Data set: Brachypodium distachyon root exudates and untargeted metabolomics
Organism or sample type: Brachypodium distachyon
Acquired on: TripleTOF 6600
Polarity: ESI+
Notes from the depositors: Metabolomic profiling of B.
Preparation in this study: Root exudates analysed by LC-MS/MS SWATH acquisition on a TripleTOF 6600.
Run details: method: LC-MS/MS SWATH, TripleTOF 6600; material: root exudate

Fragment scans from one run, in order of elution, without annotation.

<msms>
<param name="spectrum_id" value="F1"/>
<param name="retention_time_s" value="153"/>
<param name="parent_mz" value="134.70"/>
<masses>50.972 56.964 58.988 59.986 61.010 62.990 63.993 64.985 72.991 73.975 74.978 75.980 78.013 81.990 82.991 83.991 84.959 85.962 86.957 88.971 90.005 91.004 101.998 102.968 102.998 103.969 103.994 104.966</masses>
<heights>33 5 100 4 5 65 4 6 3 9 29 11 7 22 44 5 9 10 9 3 5 6 8 10 5 4 5 6</heights>
</msms>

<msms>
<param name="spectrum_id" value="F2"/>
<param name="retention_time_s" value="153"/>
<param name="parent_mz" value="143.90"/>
<masses>50.971 51.974 56.047 56.965 58.988 59.984 61.010 62.989 63.998 64.985 68.981 74.970 75.978 79.021 83.990 84.044 84.081 87.982 88.980 89.980 91.005 100.989 101.998 102.968 103.006 104.005 105.004 118.999</masses>
<heights>7 4 5 4 77 5 6 14 6 5 22 5 4 19 10 6 8 50 5 5 5 23 13 5 100 12 5 5</heights>
</msms>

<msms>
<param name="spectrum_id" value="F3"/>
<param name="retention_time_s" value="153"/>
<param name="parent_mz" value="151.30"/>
<masses>56.048 56.965 62.989 70.980 74.931 76.930 79.021 81.014 84.043 84.958 87.965 88.983 89.980 100.989 101.990 102.968 102.984 103.003 103.939 104.005 105.004 106.008 108.029 117.993 130.949 130.961 132.948 144.963</masses>
<heights>15 6 4 10 100 5 17 7 5 14 6 9 24 10 11 16 4 5 16 59 52 4 20 4 16 9 4 10</heights>
</msms>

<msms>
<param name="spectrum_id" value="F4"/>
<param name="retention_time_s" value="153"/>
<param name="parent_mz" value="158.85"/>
<masses>55.958 56.048 56.964 61.012 62.016 62.989 63.997 65.992 72.079 76.926 79.020 80.022 80.947 81.015 82.942 84.959 96.921 100.935 102.967 103.008 110.068 116.972 119.916 120.927 124.008 130.949 146.939 148.961</masses>
<heights>2 1 7 9 2 2 48 2 2 6 100 3 27 3 10 42 1 1 1 1 1 2 7 3 2 1 1 2</heights>
</msms>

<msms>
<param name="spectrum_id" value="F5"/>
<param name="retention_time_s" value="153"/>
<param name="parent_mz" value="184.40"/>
<masses>56.049 70.064 79.019 84.959 100.075 100.988 101.002 101.948 101.998 102.968 102.998 103.940 103.973 104.947 108.026 112.892 117.020 118.999 130.948 131.952 144.964 145.972 170.113 174.005 175.004 176.003 179.001 181.951</masses>
<heights>5 5 18 20 4 8 14 21 20 18 22 7 4 5 12 5 14 16 17 4 7 3 4 100 14 6 6 11</heights>
</msms>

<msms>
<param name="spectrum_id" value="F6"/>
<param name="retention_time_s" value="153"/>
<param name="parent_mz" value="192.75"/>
<masses>56.963 79.020 80.946 85.961 100.075 100.989 102.970 103.923 104.964 108.028 111.028 114.088 118.945 118.998 119.915 120.927 130.952 132.949 134.022 134.977 145.978 146.940 170.113 174.001 175.007 176.002 188.127 189.982</masses>
<heights>19 19 10 6 17 9 8 19 8 7 9 6 16 6 24 7 8 10 6 7 6 10 11 46 27 32 9 100</heights>
</msms>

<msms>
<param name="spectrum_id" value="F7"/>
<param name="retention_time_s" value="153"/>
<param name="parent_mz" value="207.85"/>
<masses>67.001 79.018 80.946 80.997 81.997 82.945 84.992 85.014 87.937 90.979 101.000 103.008 107.967 110.939 118.924 118.950 119.001 119.999 127.002 128.001 130.962 132.897 149.030 158.967 164.925 174.002 193.955 196.062</masses>
<heights>7 11 100 13 4 41 4 8 10 8 57 12 9 7 7 7 31 12 64 7 4 7 10 5 5 6 18 15</heights>
</msms>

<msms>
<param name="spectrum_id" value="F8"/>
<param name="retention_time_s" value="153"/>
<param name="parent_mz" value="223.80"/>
<masses>68.982 79.021 87.983 88.982 89.980 100.989 101.996 103.006 104.006 105.003 118.999 125.936 146.995 147.996 148.991</masses>
<heights>1 5 8 1 1 7 4 100 15 16 1 1 58 9 10</heights>
</msms>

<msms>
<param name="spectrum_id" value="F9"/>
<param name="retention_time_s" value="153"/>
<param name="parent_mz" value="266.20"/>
<masses>80.947 82.944 96.920 98.917 101.003 101.949 101.997 103.000 103.922 107.965 108.962 112.894 117.020 118.021 118.945 119.017 138.971 164.935 165.957 174.016 179.961 180.981 181.981 182.965 182.979 183.962 189.040 196.960</masses>
<heights>12 4 9 4 15 100 10 7 4 6 9 9 57 10 19 10 6 4 11 4 57 53 8 14 9 4 7 10</heights>
</msms>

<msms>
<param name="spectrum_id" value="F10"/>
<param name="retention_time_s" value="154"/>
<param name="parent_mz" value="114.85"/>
<masses>50.972 56.986 57.988 58.988 61.010 62.989 64.984 65.002 66.966 73.975 74.982 75.981 78.013 81.990 82.993 84.959 85.965 86.955 86.974 87.975 88.984 90.005 100.990 101.998 102.970 102.998 103.968 104.969</masses>
<heights>5 2 2 9 8 78 2 4 5 33 48 5 11 100 26 31 13 2 9 3 4 13 6 27 30 3 5 4</heights>
</msms>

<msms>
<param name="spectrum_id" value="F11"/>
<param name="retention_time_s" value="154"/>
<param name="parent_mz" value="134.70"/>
<masses>50.972 56.964 58.988 59.985 61.010 62.990 63.994 64.986 73.974 74.979 75.980 78.012 81.990 82.992 83.991 84.958 85.962 86.956 86.971 90.005 91.003 100.990 101.997 102.968 102.998 103.971 103.993 104.966</masses>
<heights>34 6 100 5 6 75 4 8 15 29 12 8 25 50 4 13 9 6 8 5 7 4 10 14 6 4 7 5</heights>
</msms>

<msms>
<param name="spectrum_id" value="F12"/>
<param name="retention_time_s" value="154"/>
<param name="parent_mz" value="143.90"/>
<masses>50.971 56.048 58.987 59.987 61.009 62.990 64.986 68.983 72.943 72.989 75.980 79.021 81.019 82.990 83.990 84.081 84.959 87.980 88.978 89.978 97.996 100.989 101.999 103.007 104.006 105.002 119.002 125.935</masses>
<heights>8 4 55 2 5 12 2 22 3 4 3 17 2 3 6 7 3 32 5 4 4 18 8 100 10 3 3 2</heights>
</msms>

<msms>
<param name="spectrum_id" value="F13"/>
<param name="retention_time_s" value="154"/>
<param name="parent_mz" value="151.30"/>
<masses>56.049 63.998 69.985 74.929 76.929 79.019 84.046 84.960 85.970 88.983 89.979 89.987 96.923 100.993 101.991 102.968 102.991 103.003 103.940 103.977 104.007 105.003 105.937 108.022 108.032 109.030 130.950 144.967</masses>
<heights>12 9 8 100 10 16 11 9 4 13 23 4 5 6 13 8 5 18 14 8 32 51 6 3 6 4 12 5</heights>
</msms>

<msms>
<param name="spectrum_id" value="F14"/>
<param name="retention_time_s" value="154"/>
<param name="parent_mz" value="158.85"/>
<masses>55.956 56.051 56.963 61.009 62.018 62.989 63.997 65.992 72.080 74.931 76.928 78.922 79.020 80.025 80.946 81.016 82.943 84.960 85.027 97.991 100.937 103.006 110.064 116.966 119.913 120.921 123.943 146.938</masses>
<heights>2 2 4 14 5 3 67 3 3 2 11 1 100 4 32 4 10 55 1 1 2 1 1 2 4 2 1 1</heights>
</msms>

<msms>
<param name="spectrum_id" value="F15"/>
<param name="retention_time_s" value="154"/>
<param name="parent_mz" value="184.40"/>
<masses>56.049 70.064 79.019 84.957 85.964 88.075 100.074 100.988 101.001 101.949 101.998 102.969 103.000 103.939 103.995 107.963 108.027 117.020 118.020 118.998 130.952 145.973 170.115 174.004 175.007 175.998 179.001 181.953</masses>
<heights>4 5 7 16 5 4 5 7 14 16 26 11 18 7 4 4 11 20 5 9 15 7 4 100 10 7 8 5</heights>
</msms>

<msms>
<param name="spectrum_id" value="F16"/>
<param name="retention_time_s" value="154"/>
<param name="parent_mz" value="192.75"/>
<masses>70.064 79.021 100.073 100.989 100.999 103.921 110.025 112.896 114.088 116.969 117.021 118.946 119.917 130.961 131.949 132.950 132.966 146.939 170.115 174.003 174.014 175.005 175.999 179.002 181.954 188.122 189.979 190.992</masses>
<heights>14 27 40 24 14 58 16 13 19 20 17 78 26 12 12 13 13 32 14 33 20 41 50 19 18 28 100 21</heights>
</msms>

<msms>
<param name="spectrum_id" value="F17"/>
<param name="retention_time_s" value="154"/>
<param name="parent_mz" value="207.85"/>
<masses>55.052 62.982 67.004 78.955 80.945 82.942 82.947 90.973 97.011 100.071 101.002 101.994 102.001 102.998 107.961 110.084 110.934 116.966 116.986 118.959 118.992 127.006 130.961 140.949 140.958 150.004 164.925 193.971</masses>
<heights>6 10 6 15 100 22 4 11 10 5 80 10 20 13 13 10 13 8 3 19 5 60 3 9 18 12 25 7</heights>
</msms>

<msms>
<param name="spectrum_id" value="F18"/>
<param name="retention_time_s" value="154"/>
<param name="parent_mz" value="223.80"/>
<masses>68.981 79.020 87.982 88.983 89.979 100.990 101.996 103.005 104.006 105.002 119.000 140.958 146.995 147.996 148.992</masses>
<heights>2 4 7 1 1 7 3 100 14 15 1 1 60 8 9</heights>
</msms>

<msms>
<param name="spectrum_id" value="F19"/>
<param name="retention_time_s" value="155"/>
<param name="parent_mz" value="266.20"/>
<masses>80.947 96.920 101.002 101.949 101.998 103.001 103.923 103.994 107.963 108.960 112.893 114.891 117.020 118.021 118.946 119.017 164.936 165.958 166.958 167.956 179.962 180.981 181.953 181.982 182.976 183.962 189.040 196.970</masses>
<heights>10 10 15 88 21 6 9 6 6 4 9 4 100 18 48 14 4 22 4 4 60 95 13 17 28 5 11 44</heights>
</msms>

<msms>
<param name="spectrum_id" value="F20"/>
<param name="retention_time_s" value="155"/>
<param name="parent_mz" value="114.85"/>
<masses>50.972 57.987 58.987 61.010 62.990 64.986 65.002 66.967 73.975 74.981 75.982 78.012 79.005 81.990 82.990 84.959 85.966 86.957 86.974 88.985 90.005 100.989 101.997 102.969 102.996 103.970 103.995 104.966</masses>
<heights>6 2 10 7 86 3 3 6 38 48 6 12 2 100 24 39 15 3 9 5 16 6 28 30 3 3 3 3</heights>
</msms>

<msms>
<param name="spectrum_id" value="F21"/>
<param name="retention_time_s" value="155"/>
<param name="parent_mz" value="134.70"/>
<masses>50.972 56.964 58.988 59.985 61.010 62.989 64.985 72.990 73.975 74.978 75.980 78.013 81.989 82.991 83.989 84.958 85.961 86.956 86.971 87.968 90.005 91.003 101.996 102.968 102.997 103.968 103.992 104.966</masses>
<heights>33 5 100 4 3 68 5 3 9 33 8 7 22 49 4 10 9 7 4 4 7 6 11 10 4 4 6 7</heights>
</msms>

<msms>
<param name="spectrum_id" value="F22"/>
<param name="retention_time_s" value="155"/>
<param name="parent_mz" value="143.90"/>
<masses>50.971 56.049 56.965 58.988 59.986 60.988 61.010 62.990 63.995 68.982 78.962 79.019 82.990 83.992 84.046 84.078 87.982 89.979 92.002 96.082 97.990 98.970 100.988 101.996 102.954 103.004 104.006 105.000</masses>
<heights>6 5 3 45 4 3 3 13 7 10 3 15 5 4 6 7 50 3 5 3 3 3 24 7 6 100 7 4</heights>
</msms>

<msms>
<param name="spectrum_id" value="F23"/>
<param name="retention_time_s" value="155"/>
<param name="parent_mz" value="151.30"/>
<masses>56.048 60.983 61.012 63.999 70.978 74.930 76.924 79.020 80.946 84.960 85.961 88.981 89.979 100.993 101.990 102.968 102.998 103.940 103.992 104.005 104.964 105.002 108.031 109.031 119.006 130.953 131.949 132.973</masses>
<heights>7 5 3 4 9 100 4 14 6 12 4 16 18 10 9 17 8 15 5 24 5 37 8 4 3 21 4 4</heights>
</msms>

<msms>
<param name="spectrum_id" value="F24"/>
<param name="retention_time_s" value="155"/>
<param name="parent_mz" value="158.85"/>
<masses>55.054 56.048 56.964 58.064 61.010 62.019 62.982 63.997 64.997 65.993 70.066 72.080 74.931 76.927 79.020 80.022 80.948 81.016 82.944 84.958 96.920 100.991 116.966 119.918 120.925 121.941 124.006 146.942</masses>
<heights>1 2 3 1 16 5 1 74 2 3 2 2 2 4 100 2 23 3 8 33 2 2 1 3 1 2 1 2</heights>
</msms>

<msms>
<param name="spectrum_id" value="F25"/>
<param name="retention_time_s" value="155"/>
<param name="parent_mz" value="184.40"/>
<masses>56.048 61.012 70.067 79.019 84.961 96.921 98.916 100.073 100.986 101.001 101.947 101.997 102.969 102.997 103.939 103.994 107.963 112.894 117.019 119.000 119.020 120.998 130.953 165.951 174.005 175.004 176.004 181.953</masses>
<heights>5 4 4 18 8 8 4 5 5 24 25 32 9 30 7 4 7 5 17 12 5 4 13 4 100 9 6 7</heights>
</msms>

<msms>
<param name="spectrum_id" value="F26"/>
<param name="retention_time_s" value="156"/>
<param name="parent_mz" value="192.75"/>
<masses>56.050 56.964 70.065 79.020 80.946 89.058 100.075 100.987 101.996 103.922 108.028 111.026 112.892 116.967 118.945 118.999 119.918 120.926 130.949 134.976 170.113 174.007 175.007 176.000 179.001 181.946 188.124 189.983</masses>
<heights>9 17 19 17 7 10 28 21 13 43 11 9 10 10 59 7 24 11 9 8 18 39 23 43 14 10 15 100</heights>
</msms>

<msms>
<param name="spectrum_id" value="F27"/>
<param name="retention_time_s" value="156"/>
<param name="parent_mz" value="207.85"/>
<masses>67.003 71.070 77.038 80.948 81.000 82.944 84.043 85.008 87.983 90.997 100.988 101.002 101.990 103.007 107.080 109.031 116.060 118.997 119.924 120.002 127.005 128.005 139.911 140.961 149.025 189.981 194.092 205.018</masses>
<heights>10 11 21 100 36 35 15 9 9 12 29 75 13 29 10 13 28 32 35 14 60 11 11 23 20 18 52 18</heights>
</msms>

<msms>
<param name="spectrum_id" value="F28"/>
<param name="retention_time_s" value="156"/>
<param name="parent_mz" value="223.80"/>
<masses>68.982 79.020 87.982 88.982 89.979 100.990 101.995 103.006 104.006 105.002 118.999 146.995 147.996 148.991</masses>
<heights>2 5 9 1 1 7 3 100 15 15 1 57 9 9</heights>
</msms>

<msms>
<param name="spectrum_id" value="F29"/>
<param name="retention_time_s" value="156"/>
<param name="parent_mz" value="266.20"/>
<masses>80.947 82.943 96.920 98.918 101.002 101.949 101.997 103.922 107.966 108.961 112.894 114.892 117.021 118.023 118.946 119.018 138.971 164.935 165.958 179.962 180.981 181.957 181.980 182.960 182.976 189.042 196.960 196.975</masses>
<heights>10 4 11 5 14 100 12 5 8 6 10 4 63 10 30 11 4 5 10 52 60 14 8 6 14 5 10 14</heights>
</msms>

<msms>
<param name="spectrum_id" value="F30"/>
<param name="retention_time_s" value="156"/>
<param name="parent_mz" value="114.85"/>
<masses>50.973 57.988 58.066 58.988 61.011 62.990 65.002 66.967 73.974 74.982 75.981 78.013 79.005 81.990 82.993 84.959 85.965 86.957 86.973 88.985 90.006 100.989 101.997 102.971 102.999 103.971 103.993 104.967</masses>
<heights>3 3 3 10 8 80 2 7 33 42 3 14 3 100 34 31 12 4 12 4 19 6 27 29 2 4 2 2</heights>
</msms>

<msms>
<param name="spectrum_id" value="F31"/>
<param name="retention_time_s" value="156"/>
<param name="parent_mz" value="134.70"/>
<masses>50.972 56.964 58.988 59.985 61.010 62.990 63.996 64.986 73.974 74.977 75.979 78.013 81.990 82.992 83.989 84.959 85.962 86.956 86.967 87.973 88.976 90.004 91.003 101.996 102.967 103.970 103.994 104.965</masses>
<heights>35 6 100 3 4 84 4 5 13 33 10 8 23 48 4 12 10 7 4 3 5 5 6 13 9 4 9 6</heights>
</msms>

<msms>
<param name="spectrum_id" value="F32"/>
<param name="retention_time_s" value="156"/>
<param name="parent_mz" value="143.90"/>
<masses>50.973 52.968 56.048 58.988 60.985 61.009 62.948 62.988 63.997 68.982 72.988 79.018 82.989 83.990 84.044 84.079 85.967 86.957 87.981 88.981 100.988 101.995 103.006 104.004 105.003 118.998 128.995 131.968</masses>
<heights>7 2 2 47 3 2 2 8 4 19 2 20 3 5 3 12 2 5 47 4 23 7 100 7 6 2 2 2</heights>
</msms>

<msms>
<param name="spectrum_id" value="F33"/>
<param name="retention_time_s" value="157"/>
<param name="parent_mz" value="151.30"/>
<masses>56.047 63.998 65.039 69.983 70.984 74.930 76.924 79.018 81.015 82.945 84.042 84.955 84.959 87.066 88.979 89.978 91.981 98.967 101.990 102.986 103.004 103.938 104.004 105.005 106.996 108.027 130.950 144.962</masses>
<heights>7 6 5 4 4 100 13 10 4 4 6 4 6 4 9 18 3 4 22 18 9 6 54 35 5 7 10 6</heights>
</msms>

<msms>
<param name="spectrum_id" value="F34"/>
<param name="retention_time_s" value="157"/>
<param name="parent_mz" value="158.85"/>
<masses>56.049 56.964 58.063 61.009 62.017 62.988 63.997 65.992 70.064 72.080 74.929 76.927 79.021 80.022 80.947 81.013 81.019 82.943 84.959 96.922 103.006 110.070 119.917 120.924 121.914 121.942 130.952 148.961</masses>
<heights>2 3 2 13 5 2 38 2 1 3 3 6 100 4 33 2 1 12 58 1 2 2 5 1 1 2 1 2</heights>
</msms>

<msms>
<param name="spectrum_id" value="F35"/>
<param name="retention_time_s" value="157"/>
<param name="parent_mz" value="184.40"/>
<masses>56.048 70.063 79.019 84.959 96.918 98.916 100.073 101.001 101.947 101.997 102.968 102.999 103.939 103.996 104.962 107.965 108.026 112.893 117.020 118.999 130.952 144.962 145.974 165.957 174.005 175.004 175.999 181.953</masses>
<heights>5 4 14 16 5 5 6 16 17 26 12 23 5 4 7 11 6 8 16 9 19 4 5 4 100 7 4 7</heights>
</msms>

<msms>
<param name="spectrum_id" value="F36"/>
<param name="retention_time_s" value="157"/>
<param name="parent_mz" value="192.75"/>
<masses>56.966 61.011 70.065 79.019 80.946 100.074 100.988 101.003 102.969 103.922 108.028 114.093 114.895 118.946 119.917 120.927 130.951 132.951 134.981 146.941 170.120 174.005 175.009 176.002 179.001 183.955 188.123 189.980</masses>
<heights>16 10 12 28 17 36 15 11 10 17 13 12 10 36 49 19 10 15 16 14 19 51 36 32 9 10 14 100</heights>
</msms>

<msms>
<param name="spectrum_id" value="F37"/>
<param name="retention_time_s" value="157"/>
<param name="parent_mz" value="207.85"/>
<masses>56.964 61.016 69.074 80.946 80.996 81.002 82.943 87.940 90.974 96.916 97.993 101.002 102.994 103.006 116.964 120.002 123.943 127.006 164.928 193.950 196.057</masses>
<heights>2 2 1 100 3 8 36 6 4 2 5 50 3 10 3 5 3 54 16 9 2</heights>
</msms>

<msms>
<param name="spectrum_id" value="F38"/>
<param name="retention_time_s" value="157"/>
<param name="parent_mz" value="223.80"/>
<masses>68.981 79.021 87.982 88.982 89.979 100.989 101.998 103.005 104.006 105.002 118.999 131.971 146.995 147.995 148.992</masses>
<heights>1 5 8 1 1 6 3 100 15 16 1 1 65 9 11</heights>
</msms>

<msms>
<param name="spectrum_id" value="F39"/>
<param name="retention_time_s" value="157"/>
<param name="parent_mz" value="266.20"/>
<masses>80.947 82.944 96.921 98.918 101.002 101.949 101.996 103.003 107.965 108.960 112.894 114.891 117.020 118.022 118.946 119.017 138.971 164.933 165.958 174.015 179.962 180.982 181.983 182.969 183.961 184.957 189.040 196.960</masses>
<heights>12 3 12 5 14 100 8 5 9 6 12 6 40 7 18 7 5 4 9 3 55 38 4 19 4 3 5 5</heights>
</msms>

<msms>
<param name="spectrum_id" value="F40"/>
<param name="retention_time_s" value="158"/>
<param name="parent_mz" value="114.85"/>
<masses>50.972 58.064 58.989 61.010 62.990 64.985 65.002 66.967 73.975 74.982 75.979 78.013 79.006 81.991 82.992 84.958 85.966 86.973 88.982 90.005 91.002 100.989 101.999 102.970 102.997 103.972 103.995 104.967</masses>
<heights>6 3 8 10 83 2 5 5 37 47 3 12 4 100 26 26 11 11 3 12 3 5 33 31 4 3 3 3</heights>
</msms>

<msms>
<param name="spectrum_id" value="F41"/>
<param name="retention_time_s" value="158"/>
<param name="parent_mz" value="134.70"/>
<masses>50.972 56.964 58.988 59.985 61.010 62.989 63.994 64.984 72.992 73.974 74.978 75.980 78.012 81.990 82.992 84.958 85.962 86.956 87.962 90.005 91.002 101.997 102.969 102.998 103.968 103.994 104.965 121.942</masses>
<heights>31 5 100 5 7 77 4 8 4 14 36 13 10 23 57 12 11 9 4 6 6 12 9 5 4 7 6 4</heights>
</msms>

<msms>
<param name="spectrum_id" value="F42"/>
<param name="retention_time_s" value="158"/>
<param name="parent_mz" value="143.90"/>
<masses>50.971 55.054 56.051 58.066 58.987 59.984 61.011 61.951 62.949 62.989 63.994 68.981 72.989 79.020 84.042 84.078 84.959 87.981 88.983 100.989 101.995 103.004 104.009 104.016 105.004 113.105 131.972 141.099</masses>
<heights>6 2 3 3 24 3 3 2 2 9 2 14 2 17 5 9 2 57 3 12 11 100 5 3 3 3 2 2</heights>
</msms>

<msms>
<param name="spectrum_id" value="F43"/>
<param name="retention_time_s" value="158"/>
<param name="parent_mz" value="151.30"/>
<masses>56.052 58.986 62.987 69.980 70.980 74.930 76.929 79.020 80.951 81.014 84.957 85.960 88.985 89.979 101.992 102.970 102.991 103.008 104.004 105.002 105.942 105.998 106.997 108.028 130.949 132.948 137.921 144.964</masses>
<heights>7 7 4 8 7 100 5 23 6 5 8 6 19 22 7 4 9 4 46 33 5 6 7 6 10 4 8 4</heights>
</msms>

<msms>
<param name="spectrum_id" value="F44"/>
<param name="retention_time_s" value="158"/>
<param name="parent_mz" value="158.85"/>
<masses>56.049 56.964 61.010 62.019 62.989 63.997 65.991 72.079 74.930 76.926 79.021 80.022 80.946 81.017 82.943 83.055 84.081 84.959 86.093 100.936 110.070 116.970 119.917 120.925 121.940 130.948 146.939 155.116</masses>
<heights>2 5 10 4 6 64 2 4 2 15 96 3 38 4 12 3 3 100 2 2 4 3 7 5 3 2 2 5</heights>
</msms>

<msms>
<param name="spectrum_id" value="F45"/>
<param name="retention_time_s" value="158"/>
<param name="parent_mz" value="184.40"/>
<masses>56.048 70.064 79.020 80.947 84.958 96.920 98.917 100.073 100.989 101.002 101.948 101.995 102.967 102.997 103.939 103.994 107.965 108.025 112.893 117.019 119.000 130.950 159.989 165.960 170.119 174.006 175.007 181.952</masses>
<heights>5 6 17 7 13 14 7 7 7 38 26 35 23 26 7 13 10 21 11 21 9 30 6 7 6 100 14 7</heights>
</msms>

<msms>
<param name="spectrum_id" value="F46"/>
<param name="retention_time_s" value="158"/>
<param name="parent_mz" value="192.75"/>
<masses>56.049 56.965 70.064 79.021 86.059 89.060 100.074 100.990 100.999 101.996 103.922 105.934 111.030 112.896 114.894 117.023 118.947 118.996 119.917 134.979 152.034 170.113 174.007 175.006 176.004 179.004 180.004 189.981</masses>
<heights>16 17 26 33 14 17 71 39 23 13 100 14 24 17 16 16 90 26 20 16 16 35 52 20 66 20 20 95</heights>
</msms>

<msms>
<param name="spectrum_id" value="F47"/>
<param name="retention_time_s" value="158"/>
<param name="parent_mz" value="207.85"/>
<masses>55.052 80.946 81.002 82.945 84.080 87.939 90.978 98.974 99.035 101.001 101.010 102.001 103.006 106.068 107.968 109.074 114.089 119.002 120.986 122.093 123.084 127.007 130.958 140.961 149.023 164.925 178.994 206.078</masses>
<heights>11 98 14 25 18 15 15 22 13 100 13 16 30 17 20 14 16 14 25 14 21 60 11 31 12 25 17 14</heights>
</msms>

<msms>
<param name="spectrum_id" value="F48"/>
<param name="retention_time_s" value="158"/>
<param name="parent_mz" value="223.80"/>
<masses>68.982 79.021 87.982 88.983 89.979 100.990 101.996 103.006 104.006 105.003 118.999 131.971 146.995 147.996 148.992</masses>
<heights>1 4 9 1 1 8 3 100 14 17 1 1 59 10 10</heights>
</msms>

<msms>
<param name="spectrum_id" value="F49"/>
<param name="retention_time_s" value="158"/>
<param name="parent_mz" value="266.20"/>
<masses>80.947 96.921 98.917 101.001 101.950 101.996 103.003 103.923 107.966 108.961 112.894 114.891 117.021 118.022 118.947 119.017 138.970 164.933 165.958 174.015 179.962 180.981 181.955 181.982 182.958 182.975 189.040 196.972</masses>
<heights>12 11 4 12 100 7 5 5 8 4 9 5 54 8 25 8 3 4 9 3 54 43 7 6 4 12 4 14</heights>
</msms>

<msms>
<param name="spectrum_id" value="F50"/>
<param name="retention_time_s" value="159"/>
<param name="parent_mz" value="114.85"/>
<masses>50.973 58.064 58.987 60.082 61.010 62.990 65.002 66.966 73.974 74.982 75.981 78.012 79.005 81.991 82.992 83.987 84.958 85.967 86.955 86.974 87.977 88.984 90.006 100.990 101.998 102.969 102.997 103.973</masses>
<heights>5 3 8 3 8 74 3 4 36 40 4 10 3 100 24 3 26 11 6 10 3 4 12 5 28 31 3 3</heights>
</msms>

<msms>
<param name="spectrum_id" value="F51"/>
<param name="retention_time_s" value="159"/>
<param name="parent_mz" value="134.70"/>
<masses>50.972 56.964 58.952 58.988 61.010 62.990 63.992 64.986 73.975 74.979 75.980 78.011 81.990 82.991 84.959 85.963 86.955 86.972 88.974 90.005 91.004 101.997 102.969 102.994 103.969 103.995 104.966 121.942</masses>
<heights>32 5 5 100 5 87 4 5 10 33 9 7 34 52 17 10 8 5 5 11 6 11 12 5 4 6 7 4</heights>
</msms>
